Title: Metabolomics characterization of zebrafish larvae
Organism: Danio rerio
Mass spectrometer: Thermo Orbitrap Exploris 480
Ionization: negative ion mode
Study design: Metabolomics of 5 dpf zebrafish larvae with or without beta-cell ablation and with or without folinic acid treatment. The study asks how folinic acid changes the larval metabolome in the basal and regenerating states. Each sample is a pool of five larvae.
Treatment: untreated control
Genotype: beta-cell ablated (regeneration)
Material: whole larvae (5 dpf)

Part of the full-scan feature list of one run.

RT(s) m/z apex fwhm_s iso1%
230 328.484 6.0e4 12 -
230 330.481 5.8e4 9 -
230 329.483 5.8e4 6 -
230 258.057 3.6e5 7 -
230 140.976 1.7e5 11 -
230 142.973 1.5e5 12 -
230 195.976 1.2e5 12 -
230 197.973 9.1e4 10 -
230 99.926 8.0e4 10 -
230 588.260 6.9e4 11 -
230 144.970 6.7e4 10 -
230 462.989 6.5e4 10 -
230 356.983 6.0e4 7 -
230 838.670 5.5e4 6 -
231 79.030 3.4e5 7 -
231 80.975 2.5e5 6 -
231 182.054 2.1e5 52 -
231 586.366 1.4e5 7 -
231 528.286 1.2e5 14 -
232 506.325 3.8e5 8 30
232 124.991 2.9e5 3 -
232 224.999 7.9e4 30 -
232 146.035 6.7e4 5 -
232 277.007 6.5e4 27 -
232 222.089 1.5e5 27 -
232 177.860 8.7e4 26 -
232 176.028 7.2e4 33 -
232 516.286 6.5e4 11 -
233 887.519 4.0e5 16 88
234 79.030 2.9e5 4 -
234 498.263 7.8e4 14 -
234 205.035 7.6e4 20 -
234 190.039 7.2e4 25 -
234 176.859 7.0e4 24 -
234 478.294 6.3e5 8 25
234 808.492 5.0e5 25 57
234 494.325 2.0e5 7 -
234 286.003 1.2e5 10 -
234 180.860 1.2e5 24 -
234 343.072 1.1e5 7 31
234 300.040 1.0e5 10 -
234 178.859 8.9e4 24 -
234 177.023 8.3e4 35 -
234 492.309 7.1e4 7 -
234 333.048 6.7e4 8 -
235 516.323 1.6e5 7 -
235 640.412 6.2e4 7 -
236 144.923 6.2e4 11 -
236 502.271 5.6e4 12 -
236 332.045 3.9e5 9 -
236 199.011 2.3e5 12 -
236 223.002 2.2e5 34 -
236 204.023 1.5e5 36 -
236 115.004 1.3e5 12 -
236 182.023 9.0e4 16 -
236 476.278 8.2e4 12 -
236 329.055 7.9e4 7 -
236 291.018 6.3e4 14 -
236 208.061 6.2e4 29 -
237 258.055 5.1e5 10 9
237 116.929 4.8e5 17 -
237 152.002 4.1e5 9 -
237 356.099 3.0e5 48 -
237 141.019 2.5e5 5 -
237 466.294 2.3e5 7 27
237 508.341 2.0e5 7 37
237 203.056 2.0e5 8 -
237 232.048 1.7e5 31 -
237 254.045 1.2e5 20 -
237 112.999 1.2e5 13 -
237 87.020 1.2e5 12 -
237 71.014 1.0e5 33 -
237 314.066 9.5e4 26 -
237 192.067 9.3e4 10 -
237 251.081 8.6e4 22 -
237 220.971 7.6e4 20 -
237 210.077 7.4e4 11 -
237 461.114 7.4e4 10 -
237 187.117 6.6e4 18 -
237 157.014 5.8e4 48 -
238 104.025 2.6e5 41 -
238 441.081 2.2e5 11 31
238 279.093 1.1e5 27 -
238 183.016 1.1e5 16 -
238 167.035 8.1e4 13 -
238 162.893 5.4e4 45 -
238 183.056 1.0e5 35 -
238 438.104 5.5e4 8 -
239 153.086 3.9e5 45 -
239 210.044 2.4e5 11 -
239 116.024 1.5e5 19 -
239 180.067 1.2e5 16 -
239 341.051 1.0e5 12 -
239 252.105 6.2e4 9 -
240 186.114 6.3e5 20 -
240 116.929 4.4e5 3 -
240 154.026 4.1e5 13 -
240 111.020 1.9e5 22 -
240 894.548 1.7e5 13 -
240 277.096 1.7e5 25 -
240 137.036 1.7e5 10 -
240 153.869 1.7e5 12 -
240 373.078 1.4e5 17 19
240 152.047 5.4e4 25 -
240 138.067 1.9e5 35 -
240 155.866 1.3e5 10 -
240 810.504 9.1e4 68 -
240 470.130 6.8e4 10 -
240 443.168 5.7e4 7 -
241 168.037 8.2e4 18 -
241 202.091 6.6e4 30 -
242 166.103 5.6e5 18 -
242 99.009 5.5e5 12 -
242 141.019 1.8e5 3 -
243 158.082 6.9e4 18 -
243 438.299 8.0e4 6 -
243 165.099 7.1e4 18 -
244 117.056 4.2e5 14 -
244 102.957 5.9e4 22 -
245 79.030 4.0e5 15 -
245 893.545 2.9e5 15 -
245 166.051 2.6e5 15 10
245 162.023 1.8e5 17 -
245 115.040 1.8e5 18 -
245 141.020 1.7e5 8 -
245 280.036 6.1e4 10 -
245 278.090 4.8e5 43 -
245 896.544 1.6e5 14 54
245 103.015 8.3e4 102 -
245 829.608 7.3e4 22 -
248 116.929 5.1e5 8 -
248 94.981 6.2e4 16 -
249 869.544 7.0e4 21 -
249 148.092 7.0e4 21 -
249 202.066 6.6e4 21 -
249 112.015 6.4e4 16 -
249 259.130 6.3e4 30 -
249 784.492 5.4e4 16 -
249 131.010 8.1e4 12 -
251 85.004 6.0e5 7 -
251 193.086 3.1e5 23 -
251 277.086 1.4e5 24 -
251 263.044 6.5e4 18 -
251 101.024 3.9e5 18 5
252 141.020 1.5e5 27 -
253 159.030 1.4e5 38 -
253 165.041 7.4e4 20 -
253 242.123 1.1e5 29 -
253 202.091 6.6e4 12 -
254 116.929 4.9e5 9 -
254 219.051 2.3e5 36 -
254 106.041 1.6e5 33 -
256 105.038 1.1e5 41 -
257 201.040 1.9e5 39 14
258 257.025 1.4e5 34 -
258 171.030 8.9e4 27 -
258 244.046 8.5e4 24 -
259 88.004 4.6e5 13 -
259 115.015 1.3e5 14 -
259 218.103 5.9e4 22 -
259 174.964 5.6e4 28 -
260 201.113 3.9e5 23 11
260 255.028 3.8e5 34 -
260 247.046 6.3e4 21 -
260 158.021 1.7e5 19 -
260 259.112 1.6e5 43 -
260 352.043 1.6e5 29 -
260 243.034 1.4e5 31 -
260 405.104 6.2e4 41 -
261 201.027 3.6e5 18 -
261 128.010 9.5e4 14 -
261 895.559 9.5e4 15 -
262 83.025 9.4e4 27 -
262 298.042 7.0e4 32 -
262 213.017 5.6e4 21 -
262 421.082 5.4e4 22 -
263 234.079 3.6e5 20 8
263 237.017 1.2e5 35 -
263 234.043 9.6e4 16 -
263 496.118 6.8e4 15 -
263 438.090 6.6e4 16 -
263 161.035 6.3e4 16 -
263 162.934 5.9e4 24 -
264 91.004 7.9e4 20 -
266 635.195 8.5e4 11 -
266 333.989 8.2e4 18 -
266 528.148 7.5e4 13 -
266 551.137 7.4e4 12 -
266 256.236 6.4e4 24 -
266 100.961 6.2e4 9 -
266 235.060 5.9e5 18 -
266 297.059 4.9e5 18 11
266 420.098 3.8e5 17 17
266 362.072 3.3e5 28 19
266 161.936 1.9e5 22 -
266 73.522 1.3e5 28 -
266 331.065 1.2e5 18 -
266 420.080 9.5e4 16 -
266 410.095 7.9e4 13 -
266 203.946 7.8e4 12 -
